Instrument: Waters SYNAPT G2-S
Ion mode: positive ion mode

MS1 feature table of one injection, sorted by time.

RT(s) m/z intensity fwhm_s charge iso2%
732 697.521 2.8e3 25 1 -
732 760.550 2.3e3 169 - -
732 705.530 1.9e3 36 - -
732 669.518 1.8e3 17 - -
732 755.525 1.7e3 46 - -
735 710.641 4.9e3 36 - -
735 687.565 4.8e3 61 - -
735 758.534 1.9e3 63 - -
735 743.549 1.8e3 83 - -
735 713.588 1.7e3 58 - -
735 767.627 1.6e3 29 - -
735 783.557 1.6e3 42 1 -
740 698.598 2.2e3 41 - -
740 737.592 2.0e3 70 - -
740 741.625 1.9e3 49 1 -
740 762.570 1.9e3 70 - -
740 733.537 1.8e3 36 - -
744 682.610 6.0e3 46 1 -
744 775.542 2.2e3 41 - -
749 747.532 4.4e3 29 - -
749 780.629 2.9e3 115 1 -
749 752.598 2.8e3 41 - -
749 770.604 2.5e3 58 - -
749 741.511 2.5e3 103 - -
749 730.607 2.3e3 37 - -
749 714.597 2.1e3 37 - -
749 797.587 2.1e3 95 - -
749 756.600 1.9e3 65 - -
749 728.618 1.9e3 20 - -
749 751.537 1.9e3 54 - -
749 757.658 1.7e3 34 - -
749 756.503 1.7e3 44 - -
749 744.585 1.6e3 32 - -
752 664.454 8.6e3 20 - -
752 125.083 2.9e3 246 - -
752 174.128 2.8e3 246 - -
752 780.640 2.4e3 29 - -
752 746.508 2.3e3 46 - -
752 694.573 2.3e3 46 - -
752 749.540 2.0e3 29 - -
752 759.637 1.8e3 37 - -
752 758.646 1.7e3 37 - -
756 742.515 6.0e3 24 - -
756 743.514 4.8e3 20 - -
756 640.526 4.5e3 34 1 -
756 761.571 3.8e3 54 - -
756 740.495 3.4e3 24 - -
756 726.631 2.7e3 25 - -
756 773.531 2.7e3 32 - -
756 733.570 2.6e3 25 - -
756 575.500 2.1e3 115 - -
756 811.547 1.9e3 29 - -
756 766.519 1.9e3 79 - -
756 751.579 1.8e3 34 - -
756 735.390 1.8e3 29 - -
756 753.629 1.7e3 41 - -
756 754.632 1.6e3 20 - -
761 370.354 8.1e3 90 - -
761 688.568 3.6e3 58 - -
761 354.284 2.6e3 212 - -
761 691.484 2.5e3 58 - -
761 731.541 2.0e3 32 - -
761 744.501 1.9e3 63 - -
761 670.559 1.9e3 41 - -
761 777.534 1.8e3 119 - -
764 171.150 6.2e3 242 - -
764 279.093 4.8e3 87 - -
764 704.563 3.3e3 41 1 -
764 696.564 3.2e3 54 - -
764 773.509 2.6e3 78 - -
764 708.590 2.5e3 29 - -
764 764.634 2.4e3 37 - -
764 733.526 2.2e3 54 - -
764 685.514 2.1e3 37 - -
764 749.621 2.1e3 58 - -
764 663.533 2.1e3 34 - -
764 563.441 2.0e3 78 - -
764 753.615 1.9e3 32 - -
764 808.657 1.9e3 49 - -
764 764.510 1.9e3 34 - -
764 745.512 1.7e3 37 - -
769 179.064 3.7e3 254 - -
769 721.573 3.6e3 32 - -
769 700.532 3.2e3 66 - -
769 754.607 3.0e3 70 - -
769 782.639 2.6e3 41 - -
769 692.595 2.5e3 36 - -
769 748.611 2.5e3 41 - -
769 709.594 2.4e3 20 - -
769 746.599 2.3e3 46 - -
769 756.619 2.3e3 46 - -
769 710.575 1.9e3 32 - -
769 785.658 1.8e3 24 - -
769 792.634 1.7e3 141 - -
773 684.590 8.9e4 17 1 12
773 689.545 7.6e4 17 1 13
773 705.519 3.4e4 20 1 19
773 712.621 3.3e4 17 1 -
773 667.564 1.9e4 13 1 -
773 710.604 8.2e3 24 1 -
773 677.547 7.9e3 17 1 -
773 717.506 5.4e3 44 1 -
773 722.590 4.0e3 49 - -
773 277.216 2.8e3 42 - -
773 736.603 2.8e3 78 1 -
773 740.645 2.6e3 46 - -
773 726.619 2.3e3 34 - -
773 740.595 1.9e3 37 - -
773 748.522 1.8e3 32 - -
778 758.218 1.3e4 20 1 63
778 696.577 5.9e3 53 1 -
778 708.625 5.7e3 53 1 -
778 726.595 3.8e3 34 - -
778 666.580 3.7e3 32 - -
778 686.554 3.4e3 34 - -
778 693.575 2.8e3 37 - -
778 787.664 2.4e3 66 - -
778 711.542 2.4e3 63 - -
778 760.570 2.3e3 90 - -
778 756.609 2.2e3 29 - -
778 844.734 2.2e3 49 1 -
778 818.700 2.2e3 29 - -
778 741.552 2.1e3 49 - -
778 743.562 1.9e3 32 - -
778 766.632 1.8e3 32 - -
778 743.592 1.6e3 25 - -
778 749.509 1.6e3 32 - -
781 536.163 1.2e4 12 - -
781 738.633 4.6e3 37 1 -
781 731.530 3.9e3 34 1 -
781 199.181 3.3e3 254 - -
781 752.576 2.3e3 90 - -
781 632.632 2.2e3 32 - -
781 768.647 2.1e3 63 - -
781 702.524 1.9e3 46 - -
785 798.644 1.8e3 54 - -
790 694.610 5.5e4 37 1 13
790 677.546 8.3e3 20 - -
790 724.614 6.5e3 37 1 -
790 677.582 6.0e3 46 1 -
790 679.560 5.2e3 20 1 -
790 698.579 2.9e3 53 - -
790 715.501 2.4e3 61 - -
790 457.366 1.9e3 37 - -
790 687.554 1.6e3 20 - -
793 247.166 7.8e3 29 - -
793 699.528 6.0e3 37 - -
793 617.451 4.2e3 54 - -
793 148.087 3.4e3 20 - -
793 123.092 2.1e3 128 - -
798 103.956 5.7e4 17 - -
798 144.982 3.5e4 17 - -
798 124.087 3.4e4 25 1 -
798 105.954 2.6e4 17 - -
798 146.981 1.6e4 21 - -
798 702.545 5.2e3 24 - -
798 229.141 4.9e3 251 - -
798 735.586 3.8e3 24 - -
798 709.554 2.8e3 49 - -
798 733.655 2.2e3 78 - -
802 715.539 6.7e4 13 1 17
802 725.549 1.9e4 75 - -
802 230.140 8.2e3 17 - -
802 718.523 4.7e3 21 - -
802 213.112 3.7e3 21 - -
802 194.118 2.7e3 24 - -
807 813.681 3.7e5 16 1 -
807 788.613 1.5e5 16 - -
807 787.665 1.4e5 16 1 -
807 811.664 7.5e4 21 - -
807 760.582 6.8e4 16 1 -
807 785.650 6.0e4 33 - -
807 806.565 3.4e4 12 1 -
807 828.548 1.7e4 16 - -
807 768.549 1.6e4 24 - -
807 825.621 1.4e4 21 - -
807 258.899 7.8e3 16 - -
807 754.589 5.3e3 21 - -
807 739.508 5.2e3 12 - -
807 747.594 5.0e3 29 - -
807 822.550 4.0e3 29 - -
814 113.964 1.1e5 32 - -
814 108.962 7.2e3 20 - -
814 111.969 5.4e3 37 - -
814 109.969 5.2e3 20 - -
814 154.967 2.0e3 12 - -
822 241.884 1.2e4 20 - -
822 213.889 8.8e3 20 - -
822 184.885 4.5e3 20 - -
822 104.009 3.8e3 37 - -
822 293.967 3.0e3 25 - -
822 350.965 1.9e3 21 - -
822 291.866 1.8e3 17 - -
827 131.930 1.9e4 17 - -
827 133.928 9.0e3 17 - -
839 258.886 1.7e3 56 - -
